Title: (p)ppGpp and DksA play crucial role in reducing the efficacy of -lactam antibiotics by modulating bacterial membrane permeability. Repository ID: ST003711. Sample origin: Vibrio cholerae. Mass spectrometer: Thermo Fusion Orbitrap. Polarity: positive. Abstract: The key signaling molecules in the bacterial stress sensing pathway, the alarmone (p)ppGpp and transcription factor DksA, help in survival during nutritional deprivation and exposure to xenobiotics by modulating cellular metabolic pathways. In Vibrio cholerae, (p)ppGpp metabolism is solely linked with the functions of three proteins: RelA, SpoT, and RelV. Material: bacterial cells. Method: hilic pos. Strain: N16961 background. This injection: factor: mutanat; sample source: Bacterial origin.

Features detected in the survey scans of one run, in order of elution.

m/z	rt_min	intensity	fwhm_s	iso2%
480.6760	6.72	8.9e3	30	-
287.2217	6.72	8.8e3	35	-
652.1505	6.72	6.5e3	9	-
204.2264	6.72	6.5e3	51	-
408.7229	6.72	6.1e3	28	-
289.2374	6.72	5.5e3	48	-
153.1275	6.72	5.2e3	35	-
364.7120	6.72	4.8e3	30	-
153.0999	6.75	2.9e4	9	-
668.1244	6.75	2.7e4	7	-
420.6730	6.75	9.3e3	28	-
115.0885	6.75	9.2e3	7	-
322.7611	6.75	9.1e3	34	-
161.1285	6.75	7.5e3	11	-
690.1066	6.75	5.7e3	7	-
556.6059	6.75	4.2e3	27	-
436.6471	6.78	8.7e3	34	-
324.7585	6.78	7.9e3	37	-
328.7692	6.78	7.6e3	30	-
72.0445	6.78	7.5e3	12	-
170.0964	6.78	4.8e3	34	-
290.8133	6.78	4.2e3	18	-
344.7431	6.81	1.3e4	35	-
145.1084	6.81	1.0e4	9	-
276.2534	6.81	9.1e3	82	-
149.0234	6.84	2.0e4	71	-
85.1013	6.84	1.7e4	154	-
180.9040	6.84	1.4e4	35	-
275.0463	6.84	1.1e4	9	-
280.1625	6.84	9.8e3	50	-
320.7167	6.84	8.4e3	19	-
139.9147	6.84	5.6e3	37	-
368.7223	6.84	5.3e3	27	-
386.6940	6.84	5.2e3	23	-
396.6468	6.84	4.7e3	11	-
124.0244	6.84	4.6e3	30	-
410.7206	6.84	4.5e3	25	-
237.0904	6.87	4.6e4	11	-
215.1754	6.87	3.7e4	7	-
259.2268	6.87	1.1e4	216	-
272.8079	6.87	1.1e4	32	-
348.2129	6.87	1.1e4	9	-
226.8208	6.87	1.1e4	18	-
308.7845	6.87	8.9e3	37	-
79.0214	6.87	7.4e3	28	-
394.3469	6.87	6.8e3	16	-
309.2273	6.87	6.5e3	50	-
84.0809	6.87	5.7e3	41	-
144.1496	6.87	5.4e3	30	-
322.7141	6.87	4.9e3	27	-
404.6990	6.87	4.8e3	27	-
293.2880	6.90	3.1e4	177	-
234.8339	6.90	1.4e4	39	-
297.2173	6.90	1.1e4	28	-
199.1693	6.90	9.6e3	80	-
293.1748	6.90	7.0e3	89	-
452.3220	6.90	6.5e3	55	-
388.3422	6.90	5.1e3	39	-
306.2429	6.90	5.0e3	46	-
444.4049	6.90	4.8e3	14	-
438.6447	6.90	4.6e3	21	-
98.9190	6.90	4.6e3	14	-
694.5180	6.90	4.2e3	18	-
667.2293	6.93	5.1e4	7	-
689.2112	6.93	2.4e4	7	-
191.1025	6.93	2.1e4	9	-
779.1177	6.93	2.0e4	7	-
270.8105	6.93	2.0e4	37	-
308.7665	6.93	1.6e4	19	-
128.0707	6.93	1.4e4	14	-
420.3191	6.93	1.4e4	90	-
301.1395	6.93	1.4e4	9	-
217.1547	6.93	1.4e4	7	-
247.2268	6.93	1.3e4	73	-
445.1202	6.93	1.2e4	78	-
203.0811	6.93	1.0e4	34	-
107.0704	6.93	9.3e3	110	-
186.8283	6.93	8.6e3	25	-
781.1149	6.93	8.5e3	7	-
306.3004	6.93	7.4e3	53	-
323.2987	6.93	7.1e3	32	-
115.0867	6.93	6.1e3	12	-
112.0870	6.93	5.3e3	48	-
257.2476	6.93	5.2e3	48	-
253.0853	6.93	5.0e3	11	-
268.1041	6.93	5.0e3	12	-
133.0860	6.93	5.0e3	23	-
348.7381	6.93	4.5e3	28	-
171.1380	6.93	4.5e3	25	-
170.1288	6.93	4.2e3	12	-
463.1459	6.96	3.5e4	66	-
157.1224	6.96	1.7e4	23	-
144.9275	6.96	1.5e4	18	-
346.7404	6.96	1.3e4	34	-
141.1638	6.96	1.2e4	131	-
288.7820	6.96	1.1e4	39	-
96.9219	6.96	9.6e3	30	-
131.0816	6.96	9.3e3	21	-
244.7870	6.96	8.3e3	14	-
366.7251	6.96	7.3e3	27	-
